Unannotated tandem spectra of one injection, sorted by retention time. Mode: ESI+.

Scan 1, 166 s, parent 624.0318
productMz = [622.0287, 540.0042, 558.0162, 477.9888, 475.9928, 393.9677, 624.0314]
relInt = [100, 11, 4, 4, 3, 3, 2]

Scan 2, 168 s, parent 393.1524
productMz = [300.1063, 216.0886, 240.0879, 217.0940, 268.0823, 246.1022, 149.0197, 308.1737, 241.0916, 171.0761, 283.0902, 116.0742, 136.0764, 281.1476, 151.0732, 165.0904, 225.0585, 168.0776, 341.0846, 249.1335, 273.1234, 170.0650]
relInt = [100, 78, 47, 30, 22, 17, 16, 16, 15, 14, 14, 14, 13, 13, 13, 12, 11, 11, 11, 11, 11, 10]

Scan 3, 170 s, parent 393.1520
productMz = [216.0864, 240.0863, 300.1070, 217.0867, 116.0655, 271.0880, 288.1113, 110.0691, 347.0651, 301.1145, 197.9631, 230.1004, 176.1080, 268.0799, 244.0735, 391.1544, 241.0920, 247.0814, 363.1001, 179.0003, 195.1172, 302.0416]
relInt = [100, 95, 75, 27, 25, 23, 21, 20, 19, 18, 18, 18, 17, 17, 16, 16, 16, 16, 16, 15, 15, 15]

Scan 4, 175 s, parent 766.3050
productMz = [170.0573, 212.0910, 334.1039, 173.1245, 264.1007, 381.1382, 403.1798, 351.1289, 321.1190, 201.1215, 402.2038, 551.2462, 202.0828, 141.0587, 243.1322, 545.2189, 673.2531, 384.1855, 150.0546, 174.1300, 252.1392, 215.1461]
relInt = [100, 92, 58, 51, 51, 50, 48, 39, 34, 34, 32, 31, 27, 26, 25, 24, 24, 23, 23, 23, 22, 22]

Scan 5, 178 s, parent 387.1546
productMz = [387.1562, 257.0917, 301.1138, 369.1395, 298.0979, 311.0700, 129.1012, 206.1214, 247.1346, 256.0888, 297.1570, 326.1166, 325.1075, 244.0345, 314.0817, 229.1111, 235.1260, 248.1525, 295.1123, 286.0865, 215.1397, 213.0631]
relInt = [100, 41, 16, 13, 10, 10, 9, 9, 9, 9, 9, 9, 8, 8, 8, 8, 8, 7, 7, 7, 7, 6]

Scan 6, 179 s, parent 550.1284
productMz = [136.0612, 250.0931, 97.0263, 137.0629, 173.0729, 209.0173, 378.0630, 303.0854, 285.0655, 196.0599, 189.0488, 178.0300, 113.0041, 175.0751, 177.1052, 267.0595, 297.0746, 402.1364, 125.0706, 550.1320, 491.2017, 214.1180]
relInt = [100, 26, 23, 21, 16, 13, 11, 10, 9, 8, 7, 7, 7, 7, 7, 7, 7, 7, 7, 6, 6, 6]

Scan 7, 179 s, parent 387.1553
productMz = [387.1550, 343.1293, 257.0937, 301.1187, 248.1494, 370.1526, 253.0484, 285.0875, 248.0678, 267.0953, 120.0777, 241.1084, 300.1906, 177.1184, 369.1481, 228.1395, 258.1648, 290.1094, 170.0478, 252.1469, 325.1757, 204.0509]
relInt = [100, 21, 18, 14, 8, 7, 7, 6, 6, 6, 6, 6, 5, 5, 5, 5, 5, 5, 5, 5, 5, 5]

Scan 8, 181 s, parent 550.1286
productMz = [136.0614, 173.0735, 250.0957, 378.0641, 137.0645, 209.0131, 303.0838, 249.1103, 214.1150, 223.0997, 179.0775, 290.1549, 159.0592, 97.0278, 284.1523, 126.0538, 179.0252, 365.1699, 113.0421, 211.0248, 233.0853, 238.0678]
relInt = [100, 16, 14, 11, 9, 7, 7, 6, 6, 6, 6, 5, 5, 5, 5, 5, 5, 5, 5, 5, 5, 5]

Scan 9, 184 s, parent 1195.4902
productMz = [190.1068, 218.0653, 346.1100, 364.1243, 1195.5002, 304.1017, 286.0917, 140.0672, 191.1100, 310.0887, 138.0530, 328.1012, 564.2269, 303.1773, 552.1979, 189.0802, 200.0577, 100.0746, 302.1739, 302.0908, 347.1067, 260.0691]
relInt = [100, 61, 48, 37, 34, 24, 23, 19, 19, 16, 16, 15, 13, 12, 11, 11, 11, 11, 11, 11, 10, 10]

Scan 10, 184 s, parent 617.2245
productMz = [311.9443, 159.0747, 558.0015, 540.0040, 129.0666, 455.9911, 190.1055, 158.0777, 212.0842, 539.1013, 216.0954, 418.7116, 196.0969, 170.0574, 204.1117, 476.0030, 244.1065, 399.1443, 445.2058, 573.1140, 156.0829, 413.9781]
relInt = [100, 96, 96, 94, 86, 82, 77, 77, 67, 63, 62, 59, 58, 58, 57, 56, 52, 50, 50, 50, 49, 49]

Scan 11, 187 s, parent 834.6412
productMz = [517.3330, 250.1275, 444.1537, 111.0440, 348.1009, 204.0877, 291.1643, 176.0517, 518.3448, 404.2565, 524.0897, 323.1244, 170.0815, 417.1641, 426.1412, 599.2570, 154.0532, 384.1328, 501.1450, 377.0316, 693.6528, 205.0919]
relInt = [100, 41, 27, 26, 24, 24, 22, 19, 18, 17, 16, 16, 16, 15, 15, 15, 15, 14, 13, 13, 13, 13]

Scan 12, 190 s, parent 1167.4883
productMz = [190.1069, 218.0662, 346.1114, 364.1226, 304.1015, 191.1093, 286.0880, 259.0930, 328.1020, 552.2074, 481.1677, 125.0660, 200.0520, 303.1184, 315.1452, 773.2151, 622.9211, 804.7422, 611.2881, 153.0685, 437.6587, 487.1563]
relInt = [100, 66, 37, 32, 29, 23, 23, 22, 21, 19, 17, 17, 16, 15, 14, 13, 11, 11, 11, 11, 11, 11]

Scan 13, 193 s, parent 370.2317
productMz = [370.2335, 110.0691, 324.2279, 156.0748, 120.0827, 95.0574, 263.1251, 274.0912, 119.0547, 288.9226, 326.1870, 130.0644, 254.9260, 271.9307, 355.9418, 223.1517, 187.1023, 299.9789, 311.9340, 253.1528, 325.2133, 244.0002]
relInt = [100, 68, 52, 45, 27, 27, 23, 20, 20, 18, 18, 17, 16, 15, 15, 15, 14, 14, 14, 13, 13, 13]

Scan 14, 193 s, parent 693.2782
productMz = [170.0564, 212.0907, 202.0807, 201.1220, 173.1268, 351.1304, 213.1223, 170.0791, 527.1918, 551.2566, 174.1290, 185.0563, 673.2451, 358.1449, 381.1419, 288.0995, 321.1191, 329.1135, 111.0431, 399.1438, 424.1878, 458.2223]
relInt = [100, 98, 41, 39, 38, 36, 35, 30, 28, 26, 26, 25, 24, 22, 21, 20, 20, 19, 16, 16, 16, 16]

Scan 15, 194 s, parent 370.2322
productMz = [370.2326, 110.0701, 156.0730, 297.1363, 95.0574, 121.0662, 321.2006, 324.2264, 296.9374, 278.1125, 124.0893, 261.0432, 183.0769, 362.1448, 291.0523, 297.9858, 213.0735, 270.9700, 307.1664, 327.1585, 132.0525]
relInt = [100, 61, 34, 29, 24, 21, 21, 17, 17, 16, 16, 16, 15, 15, 15, 15, 15, 15, 15, 14, 14]

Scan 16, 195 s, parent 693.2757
productMz = [170.0565, 213.1214, 173.1267, 212.0931, 202.0775, 201.1244, 170.0784, 403.1776, 528.2148, 329.1158, 341.1079, 171.1127, 534.2073, 270.1403, 264.1038, 215.1358, 283.1268, 370.1653, 202.1321, 281.0870, 316.0886, 536.7571]
relInt = [100, 70, 55, 54, 46, 29, 27, 27, 26, 24, 24, 24, 23, 22, 22, 20, 20, 20, 20, 20, 19, 19]

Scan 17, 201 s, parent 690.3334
productMz = [213.1230, 329.1151, 442.2063, 337.1046, 365.1394, 110.0677, 214.1275, 300.1422, 332.1751, 252.0804, 382.1714, 239.0945, 189.0883, 268.1057, 421.2037, 293.1666, 431.2041, 512.7370, 223.0774, 424.1811, 540.0170, 501.6886]
relInt = [100, 42, 32, 28, 26, 26, 24, 24, 24, 23, 23, 22, 22, 21, 20, 19, 19, 19, 19, 19, 19, 19]

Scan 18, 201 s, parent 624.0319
productMz = [622.0281, 540.0053, 477.9890, 558.0156, 393.9694, 475.9920, 455.9873, 624.0314, 541.0068, 415.9711, 413.9745]
relInt = [100, 13, 5, 4, 4, 4, 3, 2, 2, 2, 2]

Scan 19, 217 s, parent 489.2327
productMz = [489.2333, 255.0987, 471.2183, 297.1126, 113.0695, 206.1184, 366.1658, 239.1145, 205.1208, 120.0789, 411.1888, 294.1523, 271.0600, 487.1793, 354.1657, 261.0861, 298.1158, 442.1542, 283.0994, 409.1757, 487.2520, 119.0478]
relInt = [100, 63, 33, 29, 20, 16, 16, 15, 14, 14, 14, 13, 13, 13, 12, 12, 12, 12, 12, 12, 12, 11]

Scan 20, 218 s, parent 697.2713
productMz = [190.1063, 345.1552, 140.0717, 679.2682, 491.2114, 97.0295, 245.1175, 110.0585, 172.0914, 191.1052, 338.1541, 116.0704, 591.5995, 507.1686, 352.1659, 395.1638, 503.1706, 147.0771, 257.0882, 655.2643, 286.1361, 649.7180]
relInt = [100, 50, 38, 31, 28, 21, 21, 20, 20, 19, 18, 17, 17, 17, 17, 16, 16, 15, 15, 15, 15, 15]

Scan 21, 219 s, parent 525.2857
productMz = [525.2872, 130.0915, 127.0408, 208.0487, 300.0742, 316.1308, 434.1848, 302.1533, 408.0840, 261.0989, 339.7737, 219.1473, 156.0773, 264.1144, 265.0305, 427.1389, 463.4760, 247.1267, 159.0928, 431.1914, 257.0818, 366.1631]
relInt = [100, 2, 2, 2, 1, 1, 1, 1, 1, 1, 1, 1, 1, 1, 1, 1, 1, 1, 1, 1, 1, 1]

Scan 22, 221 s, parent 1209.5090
productMz = [190.1065, 218.0650, 346.1114, 364.1230, 286.0921, 304.1017, 1209.5095, 328.1025, 191.1081, 138.0542, 310.0883, 126.0547, 200.0551, 140.0698, 347.1141, 171.0642, 552.1912, 302.0851, 305.1083, 158.0803, 553.2155, 365.1251]
relInt = [100, 41, 35, 24, 19, 19, 15, 12, 11, 10, 9, 8, 7, 7, 7, 7, 6, 5, 5, 5, 5, 5]

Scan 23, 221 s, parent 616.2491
productMz = [345.1497, 190.1081, 503.1746, 100.0755, 110.0620, 158.0823, 357.1155, 346.1519, 491.2123, 140.0727, 504.1735, 341.1036, 458.1118, 193.0488, 505.2437, 540.0263, 574.1573, 334.0531, 541.5816, 599.2725, 374.1028, 187.0813]
relInt = [100, 86, 48, 38, 38, 37, 30, 26, 24, 23, 20, 18, 17, 17, 16, 16, 15, 15, 15, 15, 15, 14]

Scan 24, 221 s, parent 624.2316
productMz = [622.0279, 540.0052, 477.9883, 558.0147, 455.9874, 475.9922, 393.9695, 541.0062]
relInt = [100, 12, 5, 4, 4, 3, 3, 2]

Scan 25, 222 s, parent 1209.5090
productMz = [190.1069, 218.0645, 346.1115, 304.1025, 364.1225, 286.0923, 328.1042, 1209.5070, 191.1103, 100.0738, 553.2236, 698.2413, 310.0907, 110.0594, 200.0555, 210.0775, 182.0438, 126.0530, 302.0856, 171.0649, 284.0792, 124.0739]
relInt = [100, 58, 51, 18, 18, 17, 14, 13, 12, 10, 8, 8, 8, 8, 7, 7, 7, 7, 6, 5, 5, 5]

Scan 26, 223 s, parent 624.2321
productMz = [622.0280, 540.0045, 477.9875, 558.0147, 393.9698, 455.9864, 475.9930, 415.9734, 331.9533, 541.0052, 413.9776, 351.9577]
relInt = [100, 17, 6, 5, 4, 3, 3, 3, 3, 3, 2, 2]

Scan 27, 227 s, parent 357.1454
productMz = [357.1443, 227.0821, 339.1339, 227.1325, 283.0688, 255.0804, 131.0004, 110.0733, 214.0860, 136.0783, 301.1111, 297.1810, 237.0696, 107.0480, 271.0553, 152.0754, 150.0890, 284.0775, 185.0941, 187.1495, 162.0993, 196.1055]
relInt = [100, 26, 12, 7, 7, 5, 5, 5, 5, 5, 4, 4, 4, 4, 4, 4, 3, 3, 3, 3, 3, 3]

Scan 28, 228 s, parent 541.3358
productMz = [541.3361, 171.1466, 100.0755, 206.1189, 172.1517, 269.0766, 208.1207, 256.0691, 278.1906, 195.0840, 539.2516, 532.1974, 442.2694, 164.0715, 393.2818, 441.1382, 525.1230, 347.0975, 370.2343, 400.1066, 277.1931, 433.8907]
relInt = [100, 55, 36, 32, 19, 17, 16, 16, 16, 15, 15, 14, 13, 13, 13, 12, 12, 12, 12, 12, 11, 11]

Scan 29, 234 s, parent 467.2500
productMz = [425.2369, 362.2072, 467.2509, 320.1939, 316.1999, 363.2073, 128.0703, 379.2236, 110.0696, 380.2413, 426.2444, 130.0839, 241.0837, 296.1558, 254.1545, 110.0936, 432.2320, 449.2350, 403.1042, 366.2015, 257.1572, 383.2343]
relInt = [100, 63, 52, 37, 26, 22, 21, 20, 19, 18, 18, 18, 17, 17, 17, 17, 17, 17, 16, 16, 16, 15]

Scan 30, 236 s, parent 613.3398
productMz = [613.3382, 268.1579, 550.5996, 242.1015, 341.1310, 389.1617, 283.1470, 397.1963, 216.1059, 348.0078, 443.6709, 359.1746, 611.2959, 597.0730, 289.1326, 279.1315, 433.2257, 480.8038, 538.2107, 316.0732, 436.0991, 419.0584]
relInt = [100, 4, 4, 3, 3, 3, 3, 3, 3, 3, 3, 3, 3, 3, 3, 3, 3, 3, 3, 3, 3, 3]

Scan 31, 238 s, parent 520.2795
productMz = [206.1169, 520.2768, 220.1300, 425.2437, 207.1214, 277.1875, 426.2438, 107.0470, 289.0750, 227.1007, 148.0552, 137.0621, 159.0904, 112.1125, 462.1020, 278.1946, 432.1761, 501.0382, 199.1944, 517.7472, 360.1671, 403.1600]
relInt = [100, 50, 36, 32, 27, 19, 19, 16, 11, 11, 10, 10, 9, 9, 8, 8, 7, 7, 7, 7, 7, 7]

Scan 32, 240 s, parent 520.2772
productMz = [206.1181, 520.2731, 156.0761, 277.1933, 207.1219, 425.2408, 112.0877, 220.1292, 478.2479, 404.1813, 263.1418, 476.2192, 235.1611, 140.0717, 264.0563, 295.1354, 426.2464, 161.0948, 251.1398, 429.2352, 286.0914, 130.0871]
relInt = [100, 33, 28, 26, 24, 23, 18, 17, 17, 15, 15, 15, 14, 14, 14, 14, 14, 14, 14, 14, 14, 13]

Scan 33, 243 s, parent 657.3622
productMz = [657.3648, 110.0724, 387.1237, 335.1528, 181.0938, 120.0763, 303.1531, 331.1243, 217.0650, 318.1252, 601.2770, 312.1416, 425.6639, 412.1206, 605.9270, 353.2436, 133.0287, 353.0865, 507.0614, 231.1483, 164.0512, 261.1216]
relInt = [100, 11, 10, 9, 9, 9, 8, 8, 8, 8, 8, 7, 7, 7, 7, 7, 6, 6, 6, 6, 6, 6]

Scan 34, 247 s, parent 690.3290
productMz = [213.1219, 424.1992, 181.0462, 420.1305, 347.1378, 511.2108, 162.0909, 215.1264, 214.1322, 331.1786, 622.0352, 687.3392, 286.1588, 507.1389, 217.2337, 175.0382, 227.0845, 654.3396, 245.0990, 301.1707, 366.1405, 423.1792]
relInt = [100, 22, 21, 21, 20, 20, 20, 20, 20, 20, 20, 19, 19, 18, 17, 16, 16, 16, 16, 16, 16, 16]

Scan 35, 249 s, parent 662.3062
productMz = [616.2798, 615.2798, 475.1978, 294.2184, 335.1368, 206.1182, 617.2830, 662.3008, 277.1960, 329.1467, 129.0992, 223.1442, 336.1394, 163.0627, 569.1813, 474.2012, 270.1159, 476.1874, 644.2792, 291.1506, 325.1077, 632.2700]
relInt = [100, 96, 33, 29, 25, 24, 24, 20, 19, 18, 18, 18, 17, 15, 15, 15, 14, 14, 14, 14, 13, 13]

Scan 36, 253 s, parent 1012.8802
productMz = [267.1328, 738.2266, 166.0857, 154.0860, 218.0631, 364.1226, 346.1143, 304.1017, 391.2098, 377.1801, 697.7557, 249.1290, 155.0968, 345.1452, 851.7938, 187.1075, 635.1458, 243.0279, 340.1594, 558.1666, 576.1726, 643.9884]
relInt = [100, 31, 30, 28, 26, 24, 22, 22, 21, 20, 19, 18, 18, 18, 18, 17, 17, 17, 17, 16, 15, 15]

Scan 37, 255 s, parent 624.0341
productMz = [622.0280, 540.0051, 477.9865, 558.0140, 475.9924, 624.0339, 393.9682, 455.9847]
relInt = [100, 11, 4, 3, 3, 3, 3, 3]

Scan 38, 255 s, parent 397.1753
productMz = [234.1485, 192.1376, 235.1517, 216.1367, 176.1057, 148.0745, 190.1205, 188.1073, 193.1393, 236.1533, 192.0984, 204.1001, 162.0911, 150.0900, 217.1407, 147.0666, 201.1176, 163.0952]
relInt = [100, 20, 16, 15, 14, 10, 4, 4, 3, 3, 3, 3, 3, 2, 2, 2, 2, 2]

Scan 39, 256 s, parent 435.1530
productMz = [435.1538, 180.0988, 219.0898, 261.0820, 307.2455, 333.1411, 128.0694, 291.0566, 410.1837, 259.1028, 305.0941, 419.1224, 333.0874, 267.0532, 254.1515, 268.1269, 311.1158, 285.1062, 213.1079, 238.0927, 275.0941, 239.1410]
relInt = [100, 17, 16, 14, 13, 13, 12, 12, 12, 12, 11, 11, 10, 10, 10, 10, 9, 9, 9, 9, 9, 9]

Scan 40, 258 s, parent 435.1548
productMz = [435.1519, 315.1083, 120.0763, 305.0930, 263.0613, 376.2363, 432.2260, 247.0722, 433.2024, 253.0865, 291.0709, 327.2139, 180.1162, 409.6518, 121.0356, 238.0711, 199.0850, 275.0882, 321.1509, 327.0591, 338.0996, 199.1105]
relInt = [100, 22, 19, 18, 18, 17, 16, 15, 15, 14, 14, 14, 14, 14, 13, 13, 13, 13, 13, 13, 12, 12]

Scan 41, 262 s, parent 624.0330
productMz = [622.0284, 540.0046, 558.0174, 477.9875, 475.9931, 393.9684, 455.9868, 624.0307, 413.9788]
relInt = [100, 13, 5, 5, 4, 3, 3, 2, 2]

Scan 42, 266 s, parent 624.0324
productMz = [622.0284, 540.0046, 477.9878, 558.0150, 393.9699, 455.9864, 624.0311, 475.9933, 415.9722]
relInt = [100, 13, 5, 5, 3, 3, 3, 3, 2]

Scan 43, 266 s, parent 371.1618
productMz = [371.1601, 241.0950, 269.0891, 353.1572, 100.9722, 251.0854, 202.0944, 229.9153, 305.6776, 369.2201, 287.1028, 158.1014, 268.0656, 319.0039, 295.7146, 95.0596, 219.0789, 297.9925, 141.0897, 277.0981, 121.1035, 170.0237]
relInt = [100, 38, 11, 11, 10, 9, 9, 9, 9, 8, 8, 8, 8, 7, 7, 7, 7, 7, 7, 7, 6, 6]

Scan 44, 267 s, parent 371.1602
productMz = [371.1595, 241.0966, 331.9521, 259.1207, 353.1473, 126.0905, 266.9833, 233.0812, 368.2267, 91.0530, 244.0036, 120.0741, 213.1001, 267.9428, 271.9286, 299.1518, 339.1167, 170.0626, 104.0065, 187.1060, 239.0394, 311.1172]
relInt = [100, 19, 8, 8, 8, 7, 7, 7, 7, 7, 7, 7, 7, 6, 6, 6, 6, 6, 6, 6, 6, 6]

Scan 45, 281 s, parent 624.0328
productMz = [622.0283, 540.0060, 477.9882, 558.0148, 475.9916, 624.0330, 393.9697, 455.9866, 415.9712]
relInt = [100, 14, 6, 4, 4, 3, 3, 3, 2]

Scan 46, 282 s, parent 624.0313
productMz = [622.0286, 540.0056, 477.9889, 558.0150, 393.9706, 455.9872, 624.0321, 475.9912, 541.0084, 415.9732]
relInt = [100, 13, 5, 5, 3, 3, 3, 3, 2, 2]

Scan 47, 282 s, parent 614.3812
productMz = [534.4247, 516.4160, 518.4289, 535.4268, 517.4166, 536.4269, 499.3847, 448.3492, 458.0684, 514.3864, 413.1750, 536.3763, 446.3175, 288.1523, 290.0981, 484.2359, 538.2849, 132.0146, 439.2679, 427.3123, 475.0566, 189.0385]
relInt = [100, 80, 43, 43, 34, 27, 15, 15, 13, 13, 12, 12, 12, 11, 11, 11, 11, 10, 10, 10, 10, 10]

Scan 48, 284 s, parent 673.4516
productMz = [575.4868, 593.4993, 594.5002, 673.4484, 576.4907, 129.1364, 520.4173, 112.1083, 130.1408, 519.4317, 595.5021, 519.4041, 216.1352, 501.4018, 577.4827, 227.0817, 147.0448, 201.1228, 671.2631, 438.1840, 501.4753, 502.4197]
relInt = [100, 73, 43, 33, 30, 16, 13, 11, 11, 10, 10, 9, 9, 8, 7, 7, 7, 7, 6, 6, 6, 6]

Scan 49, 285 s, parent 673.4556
productMz = [575.4906, 593.4955, 576.4838, 673.4562, 501.4020, 129.1383, 519.4047, 594.5068, 128.0762, 520.4501, 577.4902, 595.5222, 502.0192, 135.0657, 652.0698, 545.9166, 121.0729, 573.1581, 486.1516, 308.0659, 360.1675, 414.1394]
relInt = [100, 87, 47, 38, 36, 34, 30, 26, 23, 21, 20, 20, 17, 17, 17, 17, 16, 16, 15, 15, 15, 15]

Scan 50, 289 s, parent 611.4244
productMz = [479.3817, 461.3690, 611.4200, 444.3411, 443.3553, 480.3862, 594.4109, 213.1207, 462.3758, 305.1247, 159.1131, 348.1762, 425.3585, 313.1025, 595.4424, 304.1888, 426.3239, 500.4687, 608.4454, 215.1433, 608.3275, 180.0941]
relInt = [100, 79, 63, 28, 23, 21, 19, 18, 17, 17, 17, 16, 16, 14, 14, 13, 13, 13, 13, 13, 13, 13]

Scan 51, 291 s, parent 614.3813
productMz = [534.4250, 516.4148, 535.4276, 517.4100, 536.4318, 499.3890, 518.4084, 428.3186, 614.3815, 463.3553, 445.3429, 500.3953, 479.3816, 410.3051]
relInt = [100, 36, 33, 20, 8, 7, 7, 4, 4, 4, 3, 3, 3, 2]

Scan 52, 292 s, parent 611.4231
productMz = [534.4255, 516.4140, 517.4044, 535.4279, 499.3884, 463.3536, 479.3798, 461.3735, 611.4285, 445.3441, 410.3017, 428.3142]
relInt = [100, 33, 15, 13, 6, 6, 4, 3, 3, 2, 2, 2]

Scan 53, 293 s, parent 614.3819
productMz = [534.4247, 535.4277, 516.4153, 517.4103, 536.4297, 499.3900, 518.4113, 614.3771, 463.3495, 500.3931, 410.3075, 446.3375, 428.3141, 445.3449, 392.2867]
relInt = [100, 36, 36, 16, 7, 6, 6, 3, 3, 3, 3, 3, 3, 3, 2]

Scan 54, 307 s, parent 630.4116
productMz = [532.4448, 550.4576, 533.4443, 551.4576, 518.4304, 519.4313, 536.4417, 461.3766, 515.4191, 534.4513, 540.4106, 516.4268, 630.4142, 552.4647, 555.2420, 497.4078, 537.4435, 408.3259, 480.3946, 498.4188, 514.4346, 541.4175]
relInt = [100, 59, 33, 31, 27, 12, 11, 10, 10, 10, 7, 7, 6, 5, 5, 5, 4, 4, 4, 3, 3, 3]

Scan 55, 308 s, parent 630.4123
productMz = [532.4422, 550.4568, 551.4576, 518.4290, 533.4456, 534.4458, 515.4160, 630.4124, 519.4302, 461.3829, 516.4230, 430.3272, 479.3810, 537.4486, 337.1232, 443.3597, 329.1054, 536.4485, 518.2224, 534.2181, 536.2263, 532.5300]
relInt = [100, 69, 29, 28, 27, 15, 14, 13, 13, 12, 10, 9, 9, 8, 8, 7, 7, 7, 6, 6, 6, 6]

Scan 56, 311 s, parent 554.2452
productMz = [477.3651, 554.2455, 459.3465, 536.2354, 441.3470, 423.3376, 478.3759, 477.4234, 425.3151, 343.1620, 537.2453, 462.3507, 149.0912, 460.3552, 437.2512, 197.1270, 380.1027, 159.0754, 283.1208, 552.4023, 423.2612, 510.1791]
relInt = [100, 46, 40, 22, 16, 13, 13, 12, 8, 8, 8, 7, 7, 7, 7, 6, 6, 6, 6, 6, 6, 6]

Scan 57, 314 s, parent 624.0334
productMz = [622.0284, 540.0045, 477.9880, 558.0157, 393.9699, 475.9910, 455.9866, 415.9716]
relInt = [100, 13, 5, 5, 3, 3, 2, 2]

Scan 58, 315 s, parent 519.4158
productMz = [519.4164, 448.3447, 173.1293, 126.0215, 430.3318, 147.0786, 145.0998, 147.1129, 231.1381, 205.1591, 503.4048, 502.4171, 199.1500, 189.1280, 449.3425, 219.1325, 161.1336, 223.1512, 409.2682, 151.0826, 184.0732, 227.1450]
relInt = [100, 46, 35, 34, 33, 29, 28, 25, 23, 22, 22, 22, 22, 21, 20, 20, 19, 19, 19, 19, 18, 18]

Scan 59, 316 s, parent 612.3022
productMz = [612.2996, 536.4393, 365.1490, 518.4290, 462.2627, 180.0994, 536.2399, 490.2272, 213.1248, 119.0514, 478.1937, 335.2233, 366.1437, 569.2673, 610.3457, 491.2371, 593.3001, 285.0729, 463.2744, 537.2475, 519.1843, 338.2462]
relInt = [100, 54, 40, 28, 25, 19, 18, 17, 15, 15, 14, 13, 13, 12, 12, 11, 11, 11, 11, 11, 11, 11]

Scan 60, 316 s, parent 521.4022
productMz = [521.4039, 519.4104, 448.3451, 219.1359, 133.0977, 121.1023, 161.1299, 449.3489, 173.1287, 518.4347, 167.0834, 444.3673, 159.1130, 197.1271, 188.1509, 169.1009, 329.2405, 488.3246, 503.4112, 257.1503, 215.1329, 327.2141]
relInt = [100, 66, 33, 32, 21, 20, 18, 18, 16, 16, 15, 15, 15, 14, 13, 13, 13, 13, 13, 12, 12, 12]

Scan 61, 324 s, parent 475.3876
productMz = [441.3454, 459.3573, 457.3806, 475.3806, 277.1843, 349.1599, 442.3409, 147.1172, 439.3618, 215.1364, 290.1421, 423.3351, 460.3517, 168.1331, 171.1149, 187.1469, 313.1307, 461.3733, 424.3206, 459.2680, 326.0882, 460.4055]
relInt = [100, 100, 60, 58, 53, 45, 45, 43, 43, 41, 40, 40, 39, 38, 37, 35, 35, 34, 34, 34, 33, 33]

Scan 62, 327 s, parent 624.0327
productMz = [622.0290, 540.0042, 477.9890, 558.0140, 624.0315, 455.9859, 475.9936, 393.9705]
relInt = [100, 14, 6, 5, 4, 3, 3, 3]

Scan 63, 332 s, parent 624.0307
productMz = [622.0275, 540.0032, 477.9883, 558.0153, 475.9943, 393.9711, 413.9730, 624.0349, 455.9871]
relInt = [100, 12, 5, 4, 3, 3, 3, 3, 2]

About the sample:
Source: Mus musculus
MS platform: maXis
Preparation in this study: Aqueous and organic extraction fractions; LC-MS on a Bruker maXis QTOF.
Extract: aqueous
Material: stool
Project: Mouse dataset
